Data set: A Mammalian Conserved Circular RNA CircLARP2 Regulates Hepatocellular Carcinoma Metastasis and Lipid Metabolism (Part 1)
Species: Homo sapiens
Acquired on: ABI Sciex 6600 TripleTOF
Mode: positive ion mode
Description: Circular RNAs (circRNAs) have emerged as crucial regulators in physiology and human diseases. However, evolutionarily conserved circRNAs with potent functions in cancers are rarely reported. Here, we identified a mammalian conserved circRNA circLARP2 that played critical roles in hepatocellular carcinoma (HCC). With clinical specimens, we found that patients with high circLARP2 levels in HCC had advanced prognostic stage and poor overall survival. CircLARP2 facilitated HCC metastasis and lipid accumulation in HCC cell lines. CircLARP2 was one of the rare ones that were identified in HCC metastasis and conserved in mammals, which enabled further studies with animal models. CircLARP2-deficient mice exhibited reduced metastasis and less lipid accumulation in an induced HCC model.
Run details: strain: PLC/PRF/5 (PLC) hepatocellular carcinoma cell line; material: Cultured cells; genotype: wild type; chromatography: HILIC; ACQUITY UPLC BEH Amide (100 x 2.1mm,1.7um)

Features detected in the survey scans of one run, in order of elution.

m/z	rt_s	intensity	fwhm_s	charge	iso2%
1008.8331	1032	1.6e6	16	-	-
880.7782	1033	1.9e7	3	1	28
625.5177	1033	1.8e7	5	1	-
535.5071	1033	9.5e6	5	1	-
908.8056	1033	9.1e6	4	1	-
982.8196	1033	6.9e6	4	1	-
940.8301	1033	6.2e6	5	1	-
609.5228	1033	5.1e6	4	1	-
695.5725	1033	4.6e6	4	-	-
933.7967	1033	4.2e6	8	-	-
1005.8647	1033	3.4e6	5	-	-
863.7458	1033	3.3e6	3	1	-
690.6164	1033	3.0e6	3	1	-
1091.9425	1033	2.6e6	3	-	-
982.8765	1033	2.4e6	3	-	-
917.7539	1033	2.3e6	4	-	-
1464.0718	1033	2.2e6	9	-	-
1008.8927	1033	2.2e6	5	-	-
341.3043	1033	1.7e6	7	-	-
968.8603	1033	1.6e6	4	-	-
912.7986	1033	1.6e7	14	1	-
962.8145	1033	6.7e6	4	1	-
980.8025	1033	3.1e6	3	-	-
695.5015	1033	1.9e6	3	-	-
869.6973	1034	1.4e7	10	1	-
936.7982	1034	1.2e7	15	1	-
1065.9284	1034	1.2e7	5	1	32
906.7891	1034	8.2e6	12	-	-
597.4863	1034	7.9e6	7	-	-
801.6923	1034	5.4e6	7	-	-
1039.9120	1034	5.2e6	4	1	-
981.7957	1034	3.4e6	5	-	-
624.5048	1034	3.1e6	3	-	-
977.8332	1035	2.2e7	8	-	-
905.8287	1035	1.4e7	11	-	-
1659.4474	1035	6.9e6	6	-	-
1710.4746	1035	6.0e6	9	-	-
843.6820	1035	5.5e6	8	1	-
893.8349	1035	5.1e6	6	-	-
1705.5199	1036	9.5e6	6	1	72
932.8602	1036	2.2e7	8	1	18
831.7424	1036	1.5e7	6	1	29
906.8425	1036	1.4e7	6	1	-
1679.5064	1036	1.3e7	6	1	68
958.8751	1036	1.2e7	11	-	-
521.4556	1036	1.0e7	8	-	-
919.8477	1036	9.3e6	8	-	-
1627.4736	1036	7.5e6	3	1	50
495.4393	1036	3.7e6	7	-	-
871.7027	1036	3.6e6	9	-	-
265.2519	1036	2.4e6	5	-	-
217.9210	1036	2.4e6	15	-	-
1653.4908	1037	1.2e7	6	1	71
1684.4593	1037	8.0e6	6	1	74
1658.4436	1037	5.8e6	7	-	-
1660.4500	1037	4.6e6	7	-	-
805.7249	1037	4.5e6	6	-	-
677.5495	1037	3.7e6	5	-	-
256.2628	1037	2.0e6	53	-	-
606.5491	1038	6.8e6	13	-	-
274.2733	1038	4.1e6	83	-	-
907.7966	1038	3.0e6	4	-	-
857.7566	1039	1.6e7	8	1	22
1711.4774	1039	7.8e6	8	1	-
882.7480	1039	3.6e6	5	-	-
1731.5349	1039	3.5e6	5	1	-
522.4588	1039	2.8e6	9	-	-
944.8627	1040	1.1e7	11	1	-
959.8801	1040	8.4e6	11	1	-
548.4742	1040	5.2e6	14	-	-
983.8242	1040	2.2e6	3	-	-
629.5484	1041	8.7e6	10	1	-
884.7758	1041	7.7e6	6	-	-
1736.4884	1041	3.1e6	4	1	84
1460.0503	1041	3.0e6	6	-	-
547.4706	1042	1.3e7	12	-	-
938.8154	1042	1.2e7	10	1	-
895.7130	1042	1.2e7	7	1	28
921.7296	1042	8.8e6	5	1	-
964.8302	1042	7.0e6	12	1	41
984.8934	1042	6.6e6	5	1	-
804.7411	1042	4.2e6	5	1	-
1435.0411	1042	2.7e6	5	-	-
917.7535	1042	1.8e6	3	-	-
742.6477	1043	2.1e7	5	1	17
573.4865	1043	1.1e7	8	1	-
883.7721	1043	1.1e7	7	-	-
970.8772	1043	4.8e6	5	-	-
830.7575	1043	4.8e6	6	-	-
856.7734	1043	4.5e6	10	-	-
1461.0562	1043	3.3e6	5	-	-
1451.0625	1043	3.1e6	5	-	-
959.8261	1043	2.8e6	5	-	-
1423.0315	1043	2.6e6	6	-	-
1449.0499	1043	2.4e6	5	-	-
1407.0105	1043	2.3e6	6	-	-
1447.0341	1043	2.0e6	5	-	-
311.2572	1043	1.7e6	4	-	-
627.5330	1043	2.3e7	5	1	-
955.8468	1043	1.7e7	11	1	17
955.7704	1043	5.5e6	5	-	-
990.8450	1043	3.3e6	5	1	-
981.7876	1043	2.7e6	3	-	-
338.3408	1043	2.5e6	12	-	-
947.7375	1043	2.4e6	4	-	-
1431.0104	1043	2.1e6	5	-	-
920.8052	1043	1.9e6	3	-	-
217.1064	1043	1.7e6	5	-	-
931.7706	1044	1.7e7	10	-	-
984.8356	1044	5.4e6	5	1	-
1002.8474	1044	3.7e6	7	1	-
873.7750	1044	2.7e6	9	-	-
812.7182	1044	2.5e6	7	-	-
747.6036	1045	7.2e6	5	1	-
937.7595	1045	6.8e6	5	1	-
721.5881	1045	6.7e6	3	-	-
716.6317	1045	5.8e6	4	1	-
960.8346	1045	3.8e6	9	-	-
806.7574	1045	1.6e7	7	1	30
780.7419	1045	1.4e7	5	1	-
946.8771	1045	1.1e7	5	1	-
871.7731	1045	4.4e6	6	-	-
754.7259	1045	3.5e6	3	-	-
561.5229	1046	2.1e7	9	1	-
617.5487	1046	2.1e7	5	1	11
911.7441	1046	1.8e7	5	1	-
507.4760	1046	1.3e7	5	1	-
481.4608	1046	9.8e6	5	1	-
885.7280	1046	9.8e6	4	1	-
653.5482	1046	9.3e6	10	1	-
883.7164	1046	8.6e6	7	1	-
845.7573	1046	6.2e6	4	1	-
815.7068	1046	5.7e6	7	1	-
535.4719	1046	5.6e6	9	-	-
909.7292	1046	5.1e6	7	1	-
857.6968	1046	3.9e6	5	1	-
785.6979	1046	3.2e6	6	-	-
637.5540	1046	3.0e6	4	-	-
789.7319	1046	3.0e6	7	-	-
664.4563	1046	2.0e6	12	-	-
509.4561	1046	1.8e6	8	-	-
509.4919	1047	1.2e7	6	1	-
1269.1277	1047	9.3e6	6	-	-
566.5201	1047	4.5e6	9	-	-
621.4861	1047	4.3e6	5	-	-
811.7138	1047	3.8e6	7	-	-
533.4918	1047	3.2e6	7	-	-
240.2679	1047	2.1e6	4	-	-
1247.1457	1047	1.6e6	5	-	-
229.1945	1047	6.9e6	5	-	-
217.1945	1047	5.4e6	5	-	-
230.1979	1047	1.9e6	3	-	-
243.2102	1048	1.7e7	5	1	-
991.9178	1048	1.7e7	5	1	27
287.2726	1048	1.2e7	4	1	-
259.2414	1048	1.1e7	5	-	-
679.5642	1048	8.8e6	7	1	-
233.2257	1048	8.0e6	5	-	-
273.2570	1048	7.7e6	5	-	-
247.2414	1048	7.2e6	5	-	-
201.1632	1048	6.5e6	5	-	-
587.5390	1048	6.5e6	7	1	-
1211.1389	1048	5.9e6	4	1	48
367.3349	1048	5.5e6	6	1	-
261.2569	1048	4.4e6	5	-	-
961.8279	1048	3.9e6	8	1	-
245.2257	1048	3.8e6	5	-	-
285.2569	1048	3.5e6	4	-	-
299.2726	1048	3.0e6	5	-	-
255.2101	1048	2.8e6	4	-	-
274.2602	1048	2.6e6	4	-	-
327.3038	1048	1.9e6	5	-	-
419.3146	1048	1.8e6	9	-	-
271.2414	1048	1.6e6	3	-	-
1289.1846	1049	1.8e7	4	1	43
257.2257	1049	1.4e7	5	1	-
215.1789	1049	1.3e7	5	-	-
1268.1245	1049	9.4e6	6	-	-
561.4863	1049	7.6e6	7	1	-
203.1789	1049	6.2e6	5	1	-
614.5854	1049	5.2e6	4	1	-
313.2880	1049	5.0e6	5	-	-
219.2101	1049	4.7e6	3	-	-
205.1945	1049	2.5e6	3	-	-
269.2105	1049	2.0e6	14	-	-
1216.0942	1049	1.7e6	3	-	-
832.7735	1049	1.2e7	9	1	-
983.8024	1049	7.1e6	6	1	-
1242.1088	1049	5.6e6	6	1	-
1270.1331	1049	4.0e6	5	-	-
649.5888	1049	3.5e6	3	-	-
615.5337	1050	1.2e7	6	1	-
957.7860	1050	1.1e7	7	1	28
919.7686	1050	1.0e7	4	1	-
1294.1401	1050	5.2e6	3	1	-
1017.9343	1050	4.8e6	3	-	-
859.7931	1050	4.6e6	3	-	-
675.5338	1050	3.9e6	6	1	-
896.8060	1050	3.1e6	3	-	-
844.7734	1050	2.0e6	3	-	-
